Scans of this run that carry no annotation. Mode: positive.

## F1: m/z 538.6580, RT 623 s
<mz>284.3311 285.3351 286.3387 536.9050</mz>
<intensity>27 50 27 100</intensity>

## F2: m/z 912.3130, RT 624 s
<mz>606.8463 607.8551 608.8615 609.8662 610.8749 611.8790 612.8844 613.8923 912.3140</mz>
<intensity>2 29 32 31 22 17 10 5 100</intensity>

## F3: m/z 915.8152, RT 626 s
<mz>609.8623 610.8721 611.8781 612.8845 613.8904 614.8911 915.8135</mz>
<intensity>4 38 100 84 35 4 24</intensity>

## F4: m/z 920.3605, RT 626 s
<mz>612.8804 613.8910 614.8940 615.8967 616.8998 920.3478</mz>
<intensity>2 20 43 46 3 100</intensity>

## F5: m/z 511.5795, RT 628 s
<mz>272.2954 273.2995 300.3265 301.3286 338.3810 339.3827 340.3952 341.3991 356.3896 357.3909</mz>
<intensity>96 100 35 46 8 17 20 37 14 33</intensity>

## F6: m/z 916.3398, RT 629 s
<mz>610.8724 611.8794 612.8860 613.8923 614.8922 916.3379</mz>
<intensity>6 55 51 21 3 100</intensity>

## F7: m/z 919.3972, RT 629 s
<mz>612.8839 613.8920 614.8945 615.8997</mz>
<intensity>6 63 100 10</intensity>

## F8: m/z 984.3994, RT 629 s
<mz>88.1136 102.1271 184.0691 537.6048 552.5020 868.5257 924.3625 924.6482 981.5319 984.4047</mz>
<intensity>6 12 17 3 7 6 4 13 7 100</intensity>

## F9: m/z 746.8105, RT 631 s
<mz>184.0728 284.2955 339.2914 536.5987 605.5493 631.5747 688.7122 688.7384 729.7450 746.8082</mz>
<intensity>8 3 3 1 14 3 1 2 1 100</intensity>

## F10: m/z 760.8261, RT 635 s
<mz>184.0723 714.7782 760.8251</mz>
<intensity>79 3 100</intensity>

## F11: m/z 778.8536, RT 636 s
<mz>116.1435 221.0455 341.3588 389.3052 390.2782 473.3287 690.7535 691.7556 743.6259 761.6325</mz>
<intensity>11 9 6 28 14 13 13 100 27 5</intensity>

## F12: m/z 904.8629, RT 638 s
<mz>577.5103 602.5226 603.5330 604.5386 605.5418 606.5540 607.5565 630.5521 631.5574 887.7986</mz>
<intensity>5 14 45 94 100 13 14 5 6 14</intensity>

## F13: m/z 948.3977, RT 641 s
<mz>611.8754 612.8855 613.8919 642.9254 643.9354 644.9442 645.9401 645.9664 646.9555 948.3894</mz>
<intensity>10 9 3 1 18 17 3 2 1 100</intensity>

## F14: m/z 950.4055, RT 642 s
<mz>612.8933 613.8926 644.9374 645.9503 646.9589 950.4102</mz>
<intensity>2 20 4 45 4 100</intensity>

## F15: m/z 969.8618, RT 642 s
<mz>59.0635 565.6351 882.7519 882.7835 884.7681 884.7992 909.7652 909.8003 911.7633 969.8585</mz>
<intensity>2 1 12 6 5 2 2 3 1 100</intensity>

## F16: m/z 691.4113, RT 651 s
<mz>301.1426 413.2661 691.4178</mz>
<intensity>25 100 27</intensity>

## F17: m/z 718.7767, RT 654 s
<mz>184.0735 340.3605 369.3518 577.5207 603.5358 701.5157 718.7748</mz>
<intensity>2 13 29 9 8 1 100</intensity>

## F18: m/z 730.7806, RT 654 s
<mz>294.3169 339.2902 392.2934 712.5649 730.7791</mz>
<intensity>3 100 53 5 44</intensity>

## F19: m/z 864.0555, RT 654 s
<mz>563.5414 564.5436 577.5182 578.5224 589.5572 590.5583 591.5698 592.5737 604.5363 846.8046</mz>
<intensity>35 74 9 16 39 100 3 6 4 26</intensity>

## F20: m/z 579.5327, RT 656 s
<mz>301.1419 579.5355</mz>
<intensity>100 56</intensity>

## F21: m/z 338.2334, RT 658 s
<mz>59.0639 60.0665 60.0828 88.1118 135.1146 205.0853 226.9957 279.1568 321.3104 321.3258</mz>
<intensity>100 10 42 8 9 7 10 16 16 23</intensity>

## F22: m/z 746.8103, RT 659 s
<mz>184.0720 284.2945 340.3554 397.3888 605.5474 631.5645 686.7301 700.7764 729.7435 746.8068</mz>
<intensity>4 5 5 1 11 2 1 2 1 100</intensity>

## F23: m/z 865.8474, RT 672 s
<mz>563.5417 564.5452 565.5551 566.5587 578.5218 591.5707 592.5782 594.5938 848.8116 865.8452</mz>
<intensity>7 13 9 20 6 20 49 8 12 100</intensity>

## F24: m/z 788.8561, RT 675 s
<mz>184.0729 284.2947 340.3553 603.5346 742.8132 770.8250 788.8527</mz>
<intensity>16 1 2 11 33 2 100</intensity>

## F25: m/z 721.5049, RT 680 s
<mz>59.0634 184.0722 397.2650 580.5389 604.6368 606.5508 606.5955 660.7024 663.7201 721.5061</mz>
<intensity>4 1 2 3 5 13 2 2 5 100</intensity>

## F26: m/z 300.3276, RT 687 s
<mz>88.1130 130.9397 239.9973 282.2793 282.3210 282.3301 283.1719 283.2263 283.2626 300.3258</mz>
<intensity>4 4 6 2 2 2 13 2 3 100</intensity>

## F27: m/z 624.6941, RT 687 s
<mz>300.3260 301.3300 302.3327 620.7031 624.6984</mz>
<intensity>29 51 21 2 100</intensity>

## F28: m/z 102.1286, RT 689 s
<mz>57.0731 58.0683 60.0473 60.0839 74.0975 102.1279</mz>
<intensity>3 11 63 30 9 100</intensity>

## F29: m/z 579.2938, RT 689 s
<mz>301.1418 579.2938</mz>
<intensity>100 16</intensity>

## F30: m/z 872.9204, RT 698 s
<mz>184.0727 687.6273 814.8726</mz>
<intensity>38 34 100</intensity>

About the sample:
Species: Mus musculus
Strain: C57BL/6
Material: dorsal root ganglia
Treatment: control diet
Time: 16 weeks of age
Title: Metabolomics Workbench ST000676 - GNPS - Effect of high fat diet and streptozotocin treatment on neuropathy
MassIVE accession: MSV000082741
